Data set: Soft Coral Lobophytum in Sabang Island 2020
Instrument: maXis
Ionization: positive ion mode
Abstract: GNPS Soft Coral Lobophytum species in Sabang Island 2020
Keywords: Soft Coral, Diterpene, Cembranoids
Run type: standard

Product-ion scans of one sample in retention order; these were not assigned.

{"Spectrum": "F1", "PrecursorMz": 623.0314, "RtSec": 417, "MZ": [623.0318, 540.0047, 477.9859, 558.0159, 393.9646, 475.9909, 455.9832, 415.9677, 413.9709, 541.0064, 331.9442, 351.9519, 457.9788, 289.9306, 269.9211, 353.9468, 478.9857, 329.9485, 291.9250], "int": [100, 85, 29, 28, 18, 17, 16, 12, 11, 10, 9, 7, 6, 6, 4, 4, 4, 4, 4]}

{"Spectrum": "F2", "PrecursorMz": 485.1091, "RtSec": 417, "MZ": [485.1089, 168.9139, 173.0205, 288.9101, 264.2592, 285.1057, 135.0541, 157.9998], "int": [100, 2, 2, 2, 2, 2, 2, 2]}

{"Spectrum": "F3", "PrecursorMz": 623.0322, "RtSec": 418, "MZ": [623.0315, 540.0040, 477.9856, 558.0150, 393.9644, 475.9896, 455.9823, 413.9711, 415.9655, 541.0067, 331.9430, 351.9506, 289.9317, 353.9454, 457.9801, 329.9477, 395.9596, 373.9573, 478.9851, 333.9397, 349.9550], "int": [100, 85, 33, 24, 19, 19, 15, 14, 13, 12, 11, 8, 5, 4, 4, 4, 4, 4, 4, 4, 4]}

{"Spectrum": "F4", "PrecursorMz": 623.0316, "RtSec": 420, "MZ": [623.0318, 540.0041, 477.9860, 558.0154, 393.9638, 475.9887, 455.9833, 413.9717, 415.9660, 541.0078, 331.9445, 351.9525, 457.9805, 353.9483, 269.9224, 395.9596, 289.9313, 478.9831, 559.0181], "int": [100, 79, 30, 27, 19, 16, 15, 12, 12, 9, 9, 8, 6, 5, 5, 4, 4, 4, 4]}

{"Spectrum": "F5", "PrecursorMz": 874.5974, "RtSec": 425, "MZ": [207.9802, 874.5961, 184.0574, 686.6205, 667.6139, 668.6027, 787.5734, 818.6055, 478.3283, 644.0075, 216.9079, 685.6091, 437.1981, 872.1890, 789.5657, 788.5622, 169.1733, 264.9131, 687.6166, 669.6152, 547.0309, 552.7885], "int": [100, 36, 23, 18, 17, 12, 10, 10, 9, 7, 6, 6, 6, 6, 5, 5, 5, 5, 5, 4, 4, 4]}

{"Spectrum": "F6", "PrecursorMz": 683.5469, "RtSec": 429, "MZ": [353.2578, 354.2598, 355.2157, 355.1895, 351.1392, 353.1588, 412.1379, 630.3862, 369.1840, 267.1067, 295.1561, 370.2675, 339.1815, 237.0908, 359.2023, 367.1711, 355.1235, 356.2244, 165.0681, 211.0493, 273.1140, 356.1701, 681.3597], "int": [100, 21, 13, 9, 7, 6, 5, 4, 4, 4, 4, 4, 4, 4, 4, 4, 4, 4, 4, 4, 4, 4, 4]}

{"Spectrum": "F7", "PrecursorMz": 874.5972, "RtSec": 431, "MZ": [207.9797, 874.5906, 667.6082, 184.0511, 787.5620, 668.6143, 415.3155, 686.6212, 689.5812, 226.9321, 687.6223, 669.5899, 818.6176, 818.5168, 123.0142, 588.5583, 478.3322, 819.6097, 534.8310, 563.2617, 185.0527, 759.5516, 86.0615, 788.5731, 805.6253, 216.9012, 786.5588, 341.1975], "int": [100, 54, 41, 22, 21, 15, 12, 12, 9, 8, 7, 6, 6, 6, 5, 5, 5, 5, 5, 5, 5, 5, 5, 5, 5, 5, 5, 5]}

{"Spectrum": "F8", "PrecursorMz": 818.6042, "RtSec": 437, "MZ": [759.5341, 818.6059, 760.5329, 635.5359, 184.0539, 613.5461, 636.5383, 761.5551, 86.0623, 146.9546, 637.5421, 615.5742, 614.5532, 437.1858, 762.5330, 454.2409, 563.5065, 155.1581], "int": [100, 50, 32, 30, 25, 15, 14, 13, 13, 12, 9, 7, 6, 6, 5, 5, 5, 5]}

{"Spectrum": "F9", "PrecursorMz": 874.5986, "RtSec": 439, "MZ": [207.9800, 874.5957, 667.6060, 668.6091, 184.0542, 787.5598, 689.5873, 788.5689, 686.6137, 685.6170, 415.3216, 587.5500, 132.9616, 127.1226, 818.5898, 759.5311, 688.5820, 534.3126, 226.9359, 690.5985, 669.5997, 478.3238, 371.1766, 262.9050, 596.8367, 387.1783, 588.9197, 534.2343], "int": [100, 38, 33, 22, 19, 10, 8, 8, 7, 6, 6, 5, 5, 5, 5, 5, 5, 5, 5, 4, 4, 4, 4, 4, 4, 4, 4, 3]}

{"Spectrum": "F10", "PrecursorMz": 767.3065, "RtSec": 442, "MZ": [767.3065, 184.0533, 619.2842, 707.4979, 709.5269, 437.1942, 620.2767, 124.9721, 710.5139, 321.3086, 519.1858, 289.0931, 146.9559], "int": [100, 25, 6, 2, 2, 2, 1, 1, 1, 1, 1, 1, 1]}

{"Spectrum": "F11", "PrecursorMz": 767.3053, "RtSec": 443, "MZ": [184.0529, 767.3050, 709.5197, 710.5199, 707.4993, 185.0591, 437.1893, 708.5023, 146.9572], "int": [100, 31, 13, 8, 8, 6, 5, 5, 5]}

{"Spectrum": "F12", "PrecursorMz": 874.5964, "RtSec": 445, "MZ": [207.9789, 874.5919, 184.0514, 667.6043, 668.6135, 689.5919, 685.6138, 686.6191, 787.5621, 788.5649, 185.0579, 360.2845, 496.3344, 553.2452, 760.5367, 226.9353, 587.5498, 104.0768, 109.9918, 789.5725, 690.5829, 300.2434, 415.3236, 478.3280, 559.5153, 169.1702, 555.2634, 644.0093], "int": [100, 55, 30, 27, 19, 19, 12, 12, 11, 11, 8, 8, 7, 7, 7, 6, 6, 6, 6, 6, 6, 6, 6, 5, 5, 5, 5, 5]}

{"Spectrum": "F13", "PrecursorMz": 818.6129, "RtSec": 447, "MZ": [759.5339, 818.6070, 760.5385, 184.0533, 635.5360, 636.5417, 146.9582, 761.5374, 757.4988, 168.9972, 99.0842, 637.5353, 226.9310, 85.0669, 613.5497, 113.1017, 362.8621, 336.9218, 762.5439, 179.1233, 492.3945, 766.3354], "int": [100, 64, 50, 33, 24, 18, 17, 17, 11, 6, 5, 5, 5, 5, 5, 4, 4, 4, 4, 4, 4, 4]}

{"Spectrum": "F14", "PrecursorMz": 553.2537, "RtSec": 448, "MZ": [553.2535, 550.6288, 551.6320, 419.1717, 551.2541, 158.9411, 263.0066, 123.0160, 363.1590, 416.9308, 285.0965, 323.1356, 181.0595, 493.2153, 359.3135, 184.0475], "int": [100, 14, 7, 6, 2, 2, 2, 2, 2, 2, 2, 2, 2, 2, 2, 2]}

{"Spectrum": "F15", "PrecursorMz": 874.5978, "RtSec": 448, "MZ": [207.9794, 874.5992, 184.0531, 667.6008, 553.2548, 668.6094, 686.6086, 788.5661, 759.5338, 689.5828, 787.5704, 478.3243, 819.6133, 872.0603, 872.5559, 226.9344, 476.8778, 554.2687, 690.5953, 208.9853, 871.0571, 687.6312, 200.9281, 104.0753, 498.3498, 440.1779, 325.2054, 120.9356], "int": [100, 50, 35, 30, 18, 18, 13, 10, 8, 8, 8, 7, 6, 6, 6, 5, 5, 5, 5, 5, 5, 5, 4, 4, 4, 4, 4, 4]}

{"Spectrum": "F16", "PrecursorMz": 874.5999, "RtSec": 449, "MZ": [207.9795, 874.6007, 667.6053, 668.6052, 184.0526, 155.1530, 787.5601, 686.6149, 120.9391, 685.6201, 689.5824, 478.3238, 690.5825, 587.5464, 226.9371, 818.6185, 175.1282, 85.0687, 553.2590, 104.0783, 871.5967, 555.2592, 871.0715, 209.9864, 691.6027, 409.2120, 464.8806, 113.1025], "int": [100, 42, 26, 21, 19, 11, 11, 9, 8, 8, 8, 8, 7, 7, 7, 6, 6, 6, 5, 4, 4, 4, 4, 3, 3, 3, 3, 3]}

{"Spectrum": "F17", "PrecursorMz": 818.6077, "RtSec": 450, "MZ": [759.5320, 818.6097, 760.5381, 146.9570, 184.0521, 635.5405, 761.5391, 613.5599, 86.0633, 85.0676, 158.9417, 636.5406, 93.0355, 637.5454, 397.2278, 816.6422, 680.9207, 622.0341], "int": [100, 68, 53, 34, 34, 28, 21, 16, 12, 11, 9, 9, 9, 9, 8, 5, 5, 5]}

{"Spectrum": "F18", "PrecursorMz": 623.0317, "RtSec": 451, "MZ": [623.0325, 540.0042, 477.9865, 558.0161, 393.9640, 455.9838, 475.9886, 413.9713, 331.9436, 541.0077, 415.9667, 351.9499, 289.9314, 269.9253, 457.9785, 287.9348, 478.9872], "int": [100, 84, 31, 26, 18, 17, 16, 12, 12, 11, 10, 8, 5, 5, 4, 4, 4]}

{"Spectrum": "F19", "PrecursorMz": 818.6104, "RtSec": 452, "MZ": [759.5327, 818.6058, 760.5302, 146.9575, 635.5415, 184.0547, 636.5374, 226.9320, 86.0636, 613.5574, 757.5158, 816.6063, 438.2018, 429.2665, 762.5649, 437.1853, 615.5647, 761.5671, 495.3029, 614.5662, 128.9199, 123.0139, 800.6299], "int": [100, 74, 40, 30, 28, 27, 19, 9, 9, 8, 6, 5, 5, 5, 5, 5, 5, 5, 5, 5, 4, 4, 4]}

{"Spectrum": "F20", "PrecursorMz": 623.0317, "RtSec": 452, "MZ": [623.0319, 540.0042, 477.9869, 558.0157, 455.9829, 475.9905, 393.9638, 413.9703, 415.9664, 331.9445, 541.0063, 351.9525, 289.9311, 457.9785, 291.9272], "int": [100, 75, 32, 25, 15, 15, 15, 12, 11, 8, 8, 7, 5, 4, 4]}

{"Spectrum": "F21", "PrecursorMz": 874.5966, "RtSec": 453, "MZ": [207.9799, 874.6055, 667.6075, 184.0527, 689.5922, 787.5554, 686.6172, 668.6073, 478.3275, 120.9392, 685.6109, 104.0761, 788.5811, 71.0485, 690.6018, 226.9368, 389.2985, 85.0678, 759.5336, 137.0336, 479.3299, 818.6060, 665.5867, 127.1226, 602.8821, 114.1026, 707.6168, 208.9817], "int": [100, 56, 45, 39, 23, 13, 12, 10, 10, 10, 9, 8, 8, 8, 8, 7, 7, 6, 6, 6, 6, 6, 5, 5, 5, 5, 5, 5]}

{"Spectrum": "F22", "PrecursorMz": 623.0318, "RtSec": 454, "MZ": [623.0319, 540.0044, 477.9852, 558.0161, 475.9894, 393.9641, 455.9838, 413.9722, 331.9444, 415.9669, 541.0059, 351.9523, 457.9797, 289.9309, 353.9479, 329.9482, 287.9358, 478.9829], "int": [100, 80, 33, 25, 20, 18, 16, 12, 11, 11, 9, 8, 6, 5, 4, 4, 4, 3]}

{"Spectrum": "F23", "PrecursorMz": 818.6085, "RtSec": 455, "MZ": [759.5357, 760.5348, 818.6077, 146.9574, 184.0525, 635.5450, 761.5399, 636.5413, 613.5679, 762.5574, 614.5710, 339.1906, 304.8988, 86.0630, 85.0670, 622.5586, 128.9287, 200.9443, 430.8708], "int": [100, 62, 59, 36, 31, 24, 21, 16, 8, 7, 6, 5, 5, 5, 4, 4, 4, 4, 4]}

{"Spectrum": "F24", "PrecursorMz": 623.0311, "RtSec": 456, "MZ": [623.0317, 540.0038, 477.9856, 558.0152, 393.9643, 475.9903, 455.9830, 413.9708, 415.9659, 331.9432, 541.0052, 351.9525, 457.9798, 289.9314, 353.9480], "int": [100, 81, 29, 28, 18, 17, 15, 13, 11, 9, 8, 7, 5, 5, 4]}

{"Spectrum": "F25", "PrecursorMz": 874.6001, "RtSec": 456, "MZ": [207.9797, 184.0512, 874.5938, 667.6012, 686.6216, 788.5688, 787.5659, 685.6119, 668.6020, 669.6094, 120.9381, 818.5999, 226.9336, 819.6235, 587.5477, 90.9418, 689.5902, 429.2734, 690.5951, 759.5353, 533.2289, 85.0678, 707.5908, 872.6613, 99.0853, 687.6077, 446.3236, 478.3263], "int": [100, 35, 33, 26, 15, 13, 10, 9, 8, 7, 6, 5, 5, 5, 5, 5, 4, 4, 4, 4, 4, 4, 4, 4, 4, 4, 4, 4]}

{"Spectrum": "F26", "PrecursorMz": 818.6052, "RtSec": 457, "MZ": [759.5356, 818.6076, 184.0524, 760.5353, 635.5378, 146.9582, 636.5370, 761.5494, 613.5532, 614.5549, 86.0622, 85.0651, 615.5896, 340.1901, 762.5775, 159.0926, 341.1973, 355.2152, 158.9392, 164.9688, 420.8788, 104.0746, 147.0909, 816.1015, 637.5582, 762.5480, 587.5453, 759.2673], "int": [100, 70, 50, 46, 30, 28, 24, 20, 19, 8, 6, 6, 6, 6, 6, 5, 5, 5, 5, 5, 5, 5, 5, 5, 4, 4, 4, 4]}

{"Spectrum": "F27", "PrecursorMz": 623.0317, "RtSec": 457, "MZ": [623.0319, 540.0038, 477.9858, 558.0165, 475.9884, 393.9643, 455.9829, 413.9698, 415.9669, 541.0074, 331.9445, 351.9513, 289.9323, 457.9775, 353.9483, 269.9230, 395.9628, 311.9365], "int": [100, 78, 33, 26, 19, 17, 17, 12, 12, 10, 8, 6, 6, 5, 4, 4, 4, 4]}

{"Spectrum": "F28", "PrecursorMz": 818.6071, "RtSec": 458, "MZ": [759.5335, 818.6091, 760.5311, 184.0513, 635.5385, 146.9568, 613.5511, 637.5489, 636.5351, 761.5417, 816.5697, 155.1572, 86.0645, 615.5641, 614.5480, 428.8436, 815.5663, 221.0950, 325.2003, 503.3415, 223.0727, 816.7239], "int": [100, 67, 54, 39, 35, 25, 18, 13, 13, 12, 9, 9, 9, 8, 7, 6, 5, 5, 5, 5, 5, 5]}

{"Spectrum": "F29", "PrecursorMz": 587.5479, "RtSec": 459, "MZ": [587.5496, 558.0086, 545.2457, 512.2243, 271.1005, 204.0571, 485.1555, 543.2230, 209.0563, 326.3053], "int": [100, 3, 2, 2, 1, 1, 1, 1, 1, 1]}

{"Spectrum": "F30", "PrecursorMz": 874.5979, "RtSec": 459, "MZ": [207.9797, 874.5988, 184.0534, 667.5949, 686.6148, 120.9379, 668.6104, 787.5684, 690.5903, 789.5701, 478.3296, 818.6042, 104.0756, 689.5804, 109.9905, 759.5217, 141.1393, 788.5658, 761.5394, 685.6169, 99.0848, 707.6057, 708.6061, 123.0522, 291.1454, 216.9075, 613.5569, 872.6912], "int": [100, 43, 21, 21, 20, 17, 16, 15, 8, 8, 7, 6, 6, 6, 5, 5, 5, 5, 5, 5, 5, 5, 4, 4, 4, 4, 4, 4]}
